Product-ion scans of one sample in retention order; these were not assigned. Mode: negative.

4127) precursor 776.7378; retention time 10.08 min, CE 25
mass_to_charge = np.array([253.2172, 283.2433, 284.2458, 285.2493, 327.2321, 328.2369, 329.2406, 331.2646, 446.3068, 447.3073, 448.3077, 465.3173, 677.7018, 689.6998])
y = np.array([14, 17, 35, 17, 83, 100, 58, 31, 16, 15, 14, 31, 17, 20])

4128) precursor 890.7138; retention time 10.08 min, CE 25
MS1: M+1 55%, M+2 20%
mass_to_charge = np.array([90.8936, 100.9323, 100.9374, 102.9551, 104.9521, 115.9194, 116.9267, 158.9747, 230.0273, 476.4605])
y = np.array([6, 34, 6, 8, 7, 100, 5, 69, 7, 7])

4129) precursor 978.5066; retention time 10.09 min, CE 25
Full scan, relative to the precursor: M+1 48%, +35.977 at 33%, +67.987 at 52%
mass_to_charge = np.array([112.9842, 283.2424, 300.9104, 312.9807, 327.2346, 464.3149, 694.7855, 767.6426, 774.5395, 788.3108, 808.6795, 832.1817, 842.5253, 921.3708])
y = np.array([40, 51, 16, 16, 100, 17, 16, 17, 100, 17, 16, 18, 24, 16])

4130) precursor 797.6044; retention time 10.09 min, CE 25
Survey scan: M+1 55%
mass_to_charge = np.array([130.9132, 161.9011, 241.2173, 242.8236, 275.7012, 288.2925, 291.8890, 306.2516, 354.4358, 581.0567, 737.5805])
y = np.array([5, 5, 31, 5, 5, 100, 6, 6, 5, 7, 35])

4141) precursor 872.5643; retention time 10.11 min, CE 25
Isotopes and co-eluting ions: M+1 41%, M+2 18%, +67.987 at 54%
mass_to_charge = np.array([97.9391, 112.9844, 478.0192, 581.0802])
y = np.array([6, 100, 7, 19])

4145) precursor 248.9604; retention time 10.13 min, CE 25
mass_to_charge = np.array([112.9844])
y = np.array([100])

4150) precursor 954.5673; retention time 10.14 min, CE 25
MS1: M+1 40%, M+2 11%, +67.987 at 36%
mass_to_charge = np.array([94.0244, 112.9845, 144.9033, 279.9610, 298.9544])
y = np.array([8, 100, 8, 8, 7])

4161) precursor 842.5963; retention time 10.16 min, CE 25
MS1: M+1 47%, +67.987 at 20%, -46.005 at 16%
mass_to_charge = np.array([96.9681, 112.9843, 141.9021, 279.0648, 283.2431, 327.2325, 464.3133, 483.8301, 682.7139, 774.5392, 836.3369])
y = np.array([11, 100, 9, 11, 37, 96, 25, 11, 12, 60, 12])

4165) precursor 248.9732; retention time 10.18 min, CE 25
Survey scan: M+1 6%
mass_to_charge = np.array([112.9843, 248.9731])
y = np.array([1, 100])

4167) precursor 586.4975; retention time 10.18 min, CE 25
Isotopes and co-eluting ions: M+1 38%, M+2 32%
mass_to_charge = np.array([280.7340, 300.9988, 356.3822, 410.0153, 501.7646])
y = np.array([100, 85, 90, 90, 96])

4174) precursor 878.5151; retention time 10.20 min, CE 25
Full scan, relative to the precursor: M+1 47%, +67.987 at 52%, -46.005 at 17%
mass_to_charge = np.array([158.9762, 165.1988, 265.9857, 266.8164, 279.2330, 281.2487, 313.9484, 314.9165, 318.3553, 581.1057, 742.5391, 810.5214])
y = np.array([39, 27, 29, 29, 62, 100, 25, 29, 28, 87, 85, 33])

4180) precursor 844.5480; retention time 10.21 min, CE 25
mass_to_charge = np.array([78.9092, 82.0781, 112.9840, 114.9118, 267.2321, 281.2486, 283.2418, 295.2646, 309.2795, 327.2323, 357.2803, 436.2833, 776.5581, 784.5865])
y = np.array([3, 3, 8, 3, 12, 100, 6, 43, 4, 11, 56, 5, 27, 36])

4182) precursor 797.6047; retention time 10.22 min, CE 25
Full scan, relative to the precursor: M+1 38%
mass_to_charge = np.array([241.2162, 288.2927, 466.2848, 613.2705, 737.5870, 737.6957, 753.1592, 773.0239])
y = np.array([27, 100, 7, 6, 33, 7, 8, 7])

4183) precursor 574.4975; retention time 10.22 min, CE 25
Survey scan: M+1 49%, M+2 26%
mass_to_charge = np.array([99.8644, 130.9301, 171.7974, 175.0394])
y = np.array([95, 97, 95, 100])

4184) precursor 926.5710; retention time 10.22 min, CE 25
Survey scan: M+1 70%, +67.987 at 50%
mass_to_charge = np.array([112.9844, 139.8629, 324.9711, 449.9063, 507.6678, 515.1146, 785.4857])
y = np.array([100, 4, 4, 4, 5, 5, 5])

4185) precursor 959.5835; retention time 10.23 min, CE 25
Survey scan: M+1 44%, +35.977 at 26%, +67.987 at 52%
mass_to_charge = np.array([102.9554, 105.0116, 241.0111, 283.2639, 309.2793, 531.3713, 581.1371, 581.2146, 602.6174, 718.7522, 891.5979])
y = np.array([28, 13, 17, 16, 22, 15, 23, 18, 13, 16, 100])

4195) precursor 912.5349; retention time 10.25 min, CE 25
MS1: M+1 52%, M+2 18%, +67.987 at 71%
mass_to_charge = np.array([98.9270, 112.9841, 283.2420, 289.7911, 327.2334, 357.2788, 357.3246, 466.3253, 776.5580])
y = np.array([18, 98, 22, 17, 76, 70, 19, 24, 100])

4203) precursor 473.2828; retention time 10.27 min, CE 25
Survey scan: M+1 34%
mass_to_charge = np.array([88.3239, 97.4760, 158.8479, 169.7449, 192.4231, 415.0925, 473.2816])
y = np.array([7, 8, 7, 7, 6, 7, 100])

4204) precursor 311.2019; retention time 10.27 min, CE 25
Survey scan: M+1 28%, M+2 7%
mass_to_charge = np.array([141.9120, 146.9607, 149.0966, 174.9553, 311.1994])
y = np.array([5, 5, 17, 63, 100])

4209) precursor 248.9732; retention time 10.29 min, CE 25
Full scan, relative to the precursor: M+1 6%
mass_to_charge = np.array([112.9843, 248.9731])
y = np.array([2, 100])

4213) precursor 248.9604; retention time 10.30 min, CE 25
mass_to_charge = np.array([112.9843])
y = np.array([100])

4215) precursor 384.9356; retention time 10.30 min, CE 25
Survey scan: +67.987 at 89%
mass_to_charge = np.array([76.3032, 83.2497, 87.5710, 87.6707, 90.4014, 97.4748, 97.4815, 100.5953, 112.9843, 127.2115, 139.3528, 302.6831, 323.8035])
y = np.array([7, 7, 7, 6, 7, 20, 27, 8, 100, 8, 7, 8, 9])

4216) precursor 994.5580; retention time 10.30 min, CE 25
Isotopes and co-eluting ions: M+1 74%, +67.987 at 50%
mass_to_charge = np.array([99.1038, 112.9844, 125.0953, 180.9736, 262.2779, 263.2000, 417.4901])
y = np.array([4, 100, 4, 6, 4, 4, 4])

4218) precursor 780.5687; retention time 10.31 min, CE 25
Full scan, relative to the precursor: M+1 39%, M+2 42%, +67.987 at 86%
mass_to_charge = np.array([103.9918, 255.2325, 272.8320, 281.2489, 303.2335, 581.1051, 581.1812, 621.4576, 730.5768])
y = np.array([7, 18, 7, 100, 10, 11, 17, 7, 48])

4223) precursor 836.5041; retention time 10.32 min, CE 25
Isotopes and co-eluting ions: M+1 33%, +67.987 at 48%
mass_to_charge = np.array([112.9839, 142.1105, 255.2329, 281.2487, 283.2647, 305.2487, 307.2641, 321.7946, 341.0866, 436.2827, 438.7838, 526.8608, 700.5275, 768.5482])
y = np.array([7, 4, 17, 100, 27, 68, 5, 4, 5, 8, 4, 4, 68, 23])

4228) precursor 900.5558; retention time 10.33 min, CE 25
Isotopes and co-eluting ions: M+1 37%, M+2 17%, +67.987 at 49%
mass_to_charge = np.array([112.9845, 159.9384, 224.9647, 788.5309])
y = np.array([100, 9, 10, 11])

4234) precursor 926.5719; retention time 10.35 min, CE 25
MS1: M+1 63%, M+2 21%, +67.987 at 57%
mass_to_charge = np.array([112.9843, 180.9716, 643.6313, 677.3488])
y = np.array([100, 6, 3, 3])

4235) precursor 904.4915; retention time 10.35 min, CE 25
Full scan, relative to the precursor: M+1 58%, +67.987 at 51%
mass_to_charge = np.array([112.9844, 115.9193, 158.9761, 255.2335, 281.2486, 283.2640, 305.2492, 446.9782, 510.6024, 601.6414, 700.5298, 768.5388])
y = np.array([34, 6, 9, 6, 100, 5, 23, 4, 4, 5, 78, 17])

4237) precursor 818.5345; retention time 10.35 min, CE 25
mass_to_charge = np.array([94.9232, 140.0109, 255.2325, 259.2422, 267.2324, 269.2487, 281.2491, 282.2513, 283.2603, 295.2641, 303.2332, 464.3140, 750.5436, 758.5749])
y = np.array([4, 3, 4, 5, 10, 5, 25, 11, 3, 6, 100, 14, 29, 15])

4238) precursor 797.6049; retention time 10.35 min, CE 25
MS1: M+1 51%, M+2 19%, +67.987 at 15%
mass_to_charge = np.array([81.9550, 125.8994, 241.2170, 288.2924, 329.3087, 573.5626, 737.5844, 737.6940])
y = np.array([8, 7, 34, 100, 7, 8, 47, 9])

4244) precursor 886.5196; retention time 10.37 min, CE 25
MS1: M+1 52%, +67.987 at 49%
mass_to_charge = np.array([94.9232, 112.9845, 231.0105, 275.3459, 303.2329, 446.3056, 464.3153, 529.1735, 566.8713, 750.5439, 765.1230, 818.5262, 822.0860])
y = np.array([4, 20, 3, 4, 100, 6, 11, 4, 4, 58, 3, 4, 4])

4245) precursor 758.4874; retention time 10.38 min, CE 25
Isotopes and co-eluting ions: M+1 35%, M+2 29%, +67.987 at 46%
mass_to_charge = np.array([121.8584, 273.8488, 281.2484, 282.2509, 339.2071, 352.1998, 436.2831, 700.5322, 758.4780])
y = np.array([4, 4, 100, 4, 6, 4, 6, 25, 23])

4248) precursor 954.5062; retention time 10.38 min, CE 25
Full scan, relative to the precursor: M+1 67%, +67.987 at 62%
mass_to_charge = np.array([112.9846, 185.0145, 249.2268, 303.2331, 311.6905, 460.8334, 464.3105, 523.1722, 722.0914, 731.2271, 750.5434, 790.0541])
y = np.array([39, 6, 7, 100, 7, 7, 14, 7, 8, 7, 56, 9])

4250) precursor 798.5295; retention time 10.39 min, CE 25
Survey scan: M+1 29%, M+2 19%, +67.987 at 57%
mass_to_charge = np.array([96.9582, 241.2166, 267.2323, 269.2492, 281.2484, 283.2643, 288.2933, 289.2963, 462.0347, 466.2971, 677.2182, 700.5219, 730.5424, 738.5869])
y = np.array([17, 9, 49, 17, 100, 17, 30, 19, 8, 10, 8, 10, 38, 9])

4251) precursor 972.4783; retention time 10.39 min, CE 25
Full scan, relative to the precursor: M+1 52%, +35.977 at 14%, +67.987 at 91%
mass_to_charge = np.array([112.9845, 156.8008, 158.9761, 242.8852, 255.2292, 281.2478, 382.1300, 581.1082, 581.1843, 700.5289, 768.5143, 780.6278])
y = np.array([79, 11, 11, 10, 11, 77, 10, 22, 14, 100, 28, 11])

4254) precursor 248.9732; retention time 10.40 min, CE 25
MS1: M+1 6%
mass_to_charge = np.array([112.9842, 248.9731])
y = np.array([1, 100])

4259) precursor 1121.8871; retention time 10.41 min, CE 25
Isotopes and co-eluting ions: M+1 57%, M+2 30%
mass_to_charge = np.array([109.8973, 125.8276, 137.0703, 158.0603, 182.1297, 204.1460, 207.0792, 229.1347, 391.9996, 760.7391, 772.7398, 835.4655, 1043.8981])
y = np.array([16, 17, 16, 70, 16, 17, 16, 100, 19, 56, 55, 19, 49])

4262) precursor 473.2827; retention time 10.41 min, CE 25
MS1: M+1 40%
mass_to_charge = np.array([81.0521, 129.0816, 168.9009, 362.6869, 468.5527, 473.2816])
y = np.array([4, 3, 4, 4, 4, 100])

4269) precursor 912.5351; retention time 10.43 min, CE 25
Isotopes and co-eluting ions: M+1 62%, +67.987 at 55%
mass_to_charge = np.array([112.9840, 154.0368, 183.0231, 262.7676, 288.0814, 329.2484, 357.2816, 464.3126, 691.3931, 769.1462, 776.5574, 834.4803, 898.0684])
y = np.array([24, 8, 7, 8, 8, 100, 11, 15, 8, 9, 67, 8, 10])

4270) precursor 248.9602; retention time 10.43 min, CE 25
mass_to_charge = np.array([112.9844])
y = np.array([100])

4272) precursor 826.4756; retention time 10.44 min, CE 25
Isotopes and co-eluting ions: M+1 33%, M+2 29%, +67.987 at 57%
mass_to_charge = np.array([102.9551, 163.9906, 253.2172, 281.2498, 303.0792, 438.1625, 503.9006, 616.6550, 619.7323, 700.5330, 758.4863])
y = np.array([21, 17, 25, 100, 17, 21, 25, 19, 20, 44, 39])

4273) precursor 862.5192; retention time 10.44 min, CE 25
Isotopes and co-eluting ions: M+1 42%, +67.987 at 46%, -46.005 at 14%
mass_to_charge = np.array([220.0293, 281.2487, 581.0792, 726.5471, 756.1692])
y = np.array([6, 100, 20, 58, 6])

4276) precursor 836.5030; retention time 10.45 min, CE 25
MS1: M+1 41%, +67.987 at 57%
mass_to_charge = np.array([223.1693, 253.2172, 281.2486, 283.2643, 305.2487, 329.2486, 436.2850, 465.8936, 700.5279, 768.5273])
y = np.array([3, 9, 100, 6, 15, 5, 5, 3, 60, 9])

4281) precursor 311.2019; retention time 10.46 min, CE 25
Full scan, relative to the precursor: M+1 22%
mass_to_charge = np.array([97.4754, 97.4819, 127.2881, 149.0965, 154.6047, 173.3703, 174.9553, 224.5162, 311.1996])
y = np.array([11, 10, 4, 14, 4, 5, 53, 5, 100])

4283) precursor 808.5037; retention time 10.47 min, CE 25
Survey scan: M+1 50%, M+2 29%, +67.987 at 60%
mass_to_charge = np.array([92.0525, 109.9631, 139.9552, 303.2332, 362.9221, 464.3141, 472.6716, 560.8276, 684.8190, 701.6550, 750.5436])
y = np.array([17, 13, 14, 100, 16, 17, 19, 16, 16, 18, 40])

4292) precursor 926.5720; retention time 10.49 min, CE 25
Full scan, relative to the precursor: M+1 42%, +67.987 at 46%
mass_to_charge = np.array([112.9843, 236.2256, 439.0483, 468.1759, 470.8874])
y = np.array([100, 8, 8, 8, 8])

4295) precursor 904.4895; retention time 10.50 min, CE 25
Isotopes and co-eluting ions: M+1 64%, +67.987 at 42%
mass_to_charge = np.array([112.9841, 115.9190, 183.8355, 281.2484, 305.2493, 542.6896, 581.0413, 700.5289, 768.5164])
y = np.array([37, 15, 14, 100, 15, 13, 44, 90, 22])

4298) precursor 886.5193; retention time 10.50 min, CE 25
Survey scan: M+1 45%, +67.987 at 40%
mass_to_charge = np.array([112.9840, 168.9370, 179.8781, 303.2335, 371.4227, 379.2145, 750.5456])
y = np.array([28, 9, 10, 100, 10, 10, 60])

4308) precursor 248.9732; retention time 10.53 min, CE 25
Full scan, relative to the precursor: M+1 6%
mass_to_charge = np.array([112.9844, 248.9732])
y = np.array([2, 100])

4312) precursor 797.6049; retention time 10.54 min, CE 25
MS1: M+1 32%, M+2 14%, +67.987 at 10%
mass_to_charge = np.array([130.8566, 230.2878, 234.7312, 241.2172, 255.2329, 270.0662, 281.2482, 288.2923, 729.5626, 737.5827, 747.5675])
y = np.array([9, 11, 9, 26, 18, 9, 15, 100, 18, 42, 22])

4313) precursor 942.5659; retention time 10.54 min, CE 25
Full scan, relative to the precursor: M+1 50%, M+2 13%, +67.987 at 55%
mass_to_charge = np.array([82.9276, 102.9551, 112.9844, 207.1184, 239.7632, 261.7096, 385.7456, 416.8827, 756.7405, 783.7194, 923.3848])
y = np.array([5, 7, 100, 5, 5, 5, 5, 5, 5, 5, 6])

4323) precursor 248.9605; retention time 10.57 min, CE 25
mass_to_charge = np.array([112.9844])
y = np.array([100])

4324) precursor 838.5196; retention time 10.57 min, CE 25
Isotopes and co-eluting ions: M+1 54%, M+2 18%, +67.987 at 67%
mass_to_charge = np.array([78.0618, 86.0457, 107.0759, 152.9949, 255.2320, 281.2487, 283.2653, 413.7395, 470.9648, 525.1662, 613.0265, 702.5443])
y = np.array([7, 6, 5, 9, 10, 100, 6, 6, 7, 7, 6, 71])

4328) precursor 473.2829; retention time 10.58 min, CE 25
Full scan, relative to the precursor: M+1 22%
mass_to_charge = np.array([95.7695, 96.5134, 97.4759, 99.0544, 101.2297, 140.7816, 227.8100, 473.2821])
y = np.array([6, 5, 7, 5, 6, 5, 5, 100])

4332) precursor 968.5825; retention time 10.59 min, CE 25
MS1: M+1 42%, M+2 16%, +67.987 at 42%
mass_to_charge = np.array([112.9844, 180.9723, 832.4877])
y = np.array([100, 9, 4])

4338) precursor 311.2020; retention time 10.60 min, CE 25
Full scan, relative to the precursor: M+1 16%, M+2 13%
mass_to_charge = np.array([102.9990, 130.0810, 149.0964, 170.1569, 174.9552, 176.0762, 194.0223, 293.2145, 311.1991])
y = np.array([4, 5, 13, 5, 59, 5, 6, 6, 100])

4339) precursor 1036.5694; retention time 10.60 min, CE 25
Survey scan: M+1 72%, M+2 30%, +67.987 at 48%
mass_to_charge = np.array([112.9844, 180.9728, 248.9608, 581.0797])
y = np.array([100, 5, 6, 8])

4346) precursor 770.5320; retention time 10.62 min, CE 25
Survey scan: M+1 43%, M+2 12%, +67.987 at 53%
mass_to_charge = np.array([199.8141, 255.2318, 281.2485, 305.2485, 366.2148, 438.3008, 591.2614, 702.5441])
y = np.array([5, 10, 100, 7, 5, 7, 6, 55])

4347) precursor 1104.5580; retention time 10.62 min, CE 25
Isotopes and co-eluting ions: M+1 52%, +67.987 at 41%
mass_to_charge = np.array([112.9844, 167.8010, 180.9725, 237.1914, 248.9605, 316.2269, 326.7210, 423.0408, 499.8859, 996.7833])
y = np.array([100, 4, 18, 4, 16, 4, 4, 3, 4, 4])

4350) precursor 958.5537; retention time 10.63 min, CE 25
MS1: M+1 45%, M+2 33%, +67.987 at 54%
mass_to_charge = np.array([102.9555, 112.9841, 133.0484, 223.0150, 581.0219, 581.1164, 918.7180, 933.8975])
y = np.array([100, 12, 5, 5, 11, 10, 5, 6])

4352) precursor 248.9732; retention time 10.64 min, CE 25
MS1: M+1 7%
mass_to_charge = np.array([112.9844, 248.9731])
y = np.array([1, 100])

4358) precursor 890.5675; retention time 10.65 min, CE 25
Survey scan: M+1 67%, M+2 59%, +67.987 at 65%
mass_to_charge = np.array([102.9555, 206.0811, 211.0083, 350.9444, 395.0528, 501.2256, 746.0571, 772.5835])
y = np.array([100, 4, 3, 3, 3, 3, 4, 3])

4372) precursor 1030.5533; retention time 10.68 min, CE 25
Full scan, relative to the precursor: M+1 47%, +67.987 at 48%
mass_to_charge = np.array([146.9608, 174.9553, 242.9427, 279.8149, 388.3028, 581.1085])
y = np.array([9, 100, 10, 7, 6, 24])

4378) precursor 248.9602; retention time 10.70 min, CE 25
mass_to_charge = np.array([112.9843])
y = np.array([100])

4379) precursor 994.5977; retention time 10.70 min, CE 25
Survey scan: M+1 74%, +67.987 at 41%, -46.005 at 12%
mass_to_charge = np.array([80.0783, 112.9844, 153.8216, 165.9088, 266.0181, 516.2262, 689.4824])
y = np.array([5, 100, 5, 5, 5, 6, 6])

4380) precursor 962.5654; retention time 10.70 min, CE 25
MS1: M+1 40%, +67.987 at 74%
mass_to_charge = np.array([146.9604, 174.9554, 187.0056, 242.0306, 502.7197])
y = np.array([31, 100, 9, 10, 11])

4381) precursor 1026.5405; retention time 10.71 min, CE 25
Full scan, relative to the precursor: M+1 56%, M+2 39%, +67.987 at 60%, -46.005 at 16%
mass_to_charge = np.array([102.9554, 112.9841, 230.0699, 238.9319, 263.7236, 319.7961, 439.9975, 443.2652, 561.2482, 601.6695, 744.7789])
y = np.array([100, 19, 6, 7, 5, 7, 6, 8, 6, 6, 6])

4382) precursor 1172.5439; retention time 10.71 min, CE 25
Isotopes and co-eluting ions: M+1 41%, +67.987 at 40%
mass_to_charge = np.array([112.9843, 180.9724, 248.9603, 316.9485, 386.0984, 548.2831, 579.3622, 702.7994, 750.8895, 927.8130, 981.6385])
y = np.array([100, 10, 32, 7, 5, 6, 6, 7, 6, 5, 6])

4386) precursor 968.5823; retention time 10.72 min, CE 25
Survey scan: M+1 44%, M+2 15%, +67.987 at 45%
mass_to_charge = np.array([112.9843, 180.9719])
y = np.array([100, 5])

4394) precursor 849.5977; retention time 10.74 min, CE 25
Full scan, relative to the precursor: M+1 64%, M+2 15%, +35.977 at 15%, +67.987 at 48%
mass_to_charge = np.array([257.7344, 281.2485, 282.2509, 412.8011, 581.1108, 714.4305])
y = np.array([29, 45, 34, 28, 100, 28])

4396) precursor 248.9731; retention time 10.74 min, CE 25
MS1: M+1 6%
mass_to_charge = np.array([112.9843, 248.9731])
y = np.array([1, 100])

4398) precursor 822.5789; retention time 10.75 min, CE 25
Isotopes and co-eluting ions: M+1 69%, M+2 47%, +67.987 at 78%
mass_to_charge = np.array([80.9399, 236.9487, 255.2318, 281.2487, 283.2633, 357.2781, 358.2822, 359.2862, 396.0669, 466.2803, 772.5869])
y = np.array([3, 3, 6, 100, 30, 4, 5, 4, 4, 4, 30])

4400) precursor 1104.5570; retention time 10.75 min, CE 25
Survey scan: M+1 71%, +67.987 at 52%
mass_to_charge = np.array([112.9844, 143.1447, 180.9725, 248.9615, 332.1251, 1031.7867])
y = np.array([100, 3, 18, 17, 4, 4])

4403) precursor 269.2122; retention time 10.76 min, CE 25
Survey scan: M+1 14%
mass_to_charge = np.array([90.8865, 269.2122])
y = np.array([8, 100])

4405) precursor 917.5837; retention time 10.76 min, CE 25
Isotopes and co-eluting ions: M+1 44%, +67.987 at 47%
mass_to_charge = np.array([97.4781, 102.9553, 129.9744, 581.1071])
y = np.array([53, 43, 100, 95])

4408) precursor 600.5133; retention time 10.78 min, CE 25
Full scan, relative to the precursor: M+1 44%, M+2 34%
mass_to_charge = np.array([349.7111, 401.3135, 523.1729, 526.7097])
y = np.array([93, 100, 100, 94])

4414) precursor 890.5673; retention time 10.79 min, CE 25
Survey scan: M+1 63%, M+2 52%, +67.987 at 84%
mass_to_charge = np.array([77.9229, 78.9573, 102.9554, 597.0852, 760.4640])
y = np.array([5, 5, 100, 6, 6])

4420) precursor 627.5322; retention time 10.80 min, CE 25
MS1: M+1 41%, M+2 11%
mass_to_charge = np.array([97.4760, 102.5522, 118.8544, 118.8847, 313.0287])
y = np.array([100, 30, 24, 26, 31])

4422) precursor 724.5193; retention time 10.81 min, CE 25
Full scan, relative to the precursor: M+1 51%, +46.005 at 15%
mass_to_charge = np.array([97.4784, 100.9321, 107.7452, 115.9197, 128.3338, 158.9749, 179.2807, 340.5074])
y = np.array([50, 29, 16, 100, 16, 81, 19, 18])

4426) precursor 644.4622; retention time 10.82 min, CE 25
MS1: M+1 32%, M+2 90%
mass_to_charge = np.array([77.0122, 78.9174, 230.1294, 447.8701, 552.6097])
y = np.array([11, 100, 12, 13, 12])

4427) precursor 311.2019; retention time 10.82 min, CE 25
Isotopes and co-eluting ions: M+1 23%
mass_to_charge = np.array([128.9329, 146.9603, 149.0963, 174.9553, 185.9489, 229.8528, 233.0727, 248.3059, 311.1990])
y = np.array([6, 8, 24, 82, 8, 6, 6, 7, 100])

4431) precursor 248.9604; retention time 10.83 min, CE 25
mass_to_charge = np.array([112.9843])
y = np.array([100])

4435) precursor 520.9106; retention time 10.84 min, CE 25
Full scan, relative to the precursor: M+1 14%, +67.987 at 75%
mass_to_charge = np.array([84.1163, 112.9846, 240.0409, 248.9600, 250.2041, 275.0550, 335.8383])
y = np.array([19, 100, 19, 43, 21, 19, 20])

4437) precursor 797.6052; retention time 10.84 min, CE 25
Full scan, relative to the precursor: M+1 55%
mass_to_charge = np.array([241.2159, 279.2332, 288.2923, 376.6544, 737.5825])
y = np.array([29, 15, 100, 13, 32])

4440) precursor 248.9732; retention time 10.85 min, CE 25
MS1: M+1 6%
mass_to_charge = np.array([112.9843, 248.9730])
y = np.array([2, 100])

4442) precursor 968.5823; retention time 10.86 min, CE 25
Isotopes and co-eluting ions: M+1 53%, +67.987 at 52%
mass_to_charge = np.array([97.4760, 97.4812, 112.9844, 180.9725, 228.1980])
y = np.array([4, 3, 100, 8, 3])

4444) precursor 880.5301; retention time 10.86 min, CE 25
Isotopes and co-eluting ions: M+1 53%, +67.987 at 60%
mass_to_charge = np.array([112.9839, 140.0102, 166.8009, 230.8395, 262.0218, 281.2485, 283.2634, 339.1212, 480.3080, 637.7300, 744.5547, 812.5327])
y = np.array([8, 4, 3, 4, 4, 100, 28, 4, 5, 4, 63, 8])

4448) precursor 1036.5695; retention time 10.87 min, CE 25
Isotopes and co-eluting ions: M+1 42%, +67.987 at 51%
mass_to_charge = np.array([96.9898, 110.9541, 112.9843, 371.0890, 439.7026, 468.7507, 535.9426, 545.1650, 724.4197, 895.2480, 896.4976])
y = np.array([5, 5, 100, 6, 6, 6, 6, 6, 7, 5, 6])

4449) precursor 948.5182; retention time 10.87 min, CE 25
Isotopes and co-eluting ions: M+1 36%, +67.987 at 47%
mass_to_charge = np.array([78.8929, 89.8889, 112.9845, 238.8084, 281.2486, 283.2639, 581.1235, 744.5551, 812.5414])
y = np.array([7, 6, 49, 5, 100, 32, 12, 64, 10])

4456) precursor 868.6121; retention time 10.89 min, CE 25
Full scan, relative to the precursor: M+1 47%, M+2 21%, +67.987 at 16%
mass_to_charge = np.array([95.1334, 112.9843, 124.1304, 468.1347, 547.8504, 734.2919, 768.0585])
y = np.array([6, 100, 7, 7, 7, 9, 7])

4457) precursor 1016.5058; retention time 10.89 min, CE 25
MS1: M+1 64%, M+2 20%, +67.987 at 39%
mass_to_charge = np.array([95.8638, 112.9844, 180.9713, 281.2485, 283.2643, 319.0587, 339.3258, 418.2473, 423.4224, 434.8255, 546.7891, 574.9075, 744.5572, 812.5430])
y = np.array([8, 100, 9, 83, 34, 8, 9, 10, 8, 9, 9, 10, 76, 13])

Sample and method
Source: Homo sapiens
Mass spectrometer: Thermo Q Exactive Orbitrap
Sample: blank injection
Study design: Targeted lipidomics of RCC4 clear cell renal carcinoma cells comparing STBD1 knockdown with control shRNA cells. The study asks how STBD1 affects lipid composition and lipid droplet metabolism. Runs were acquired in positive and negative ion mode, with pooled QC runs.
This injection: method: negative ion mode; strain: RCC4; medium: DMEM with 10% fetal bovine serum; extract: methanol-chloroform lipid extraction; material: renal cancer cells; genotype: control shRNA (shNC)
Dataset: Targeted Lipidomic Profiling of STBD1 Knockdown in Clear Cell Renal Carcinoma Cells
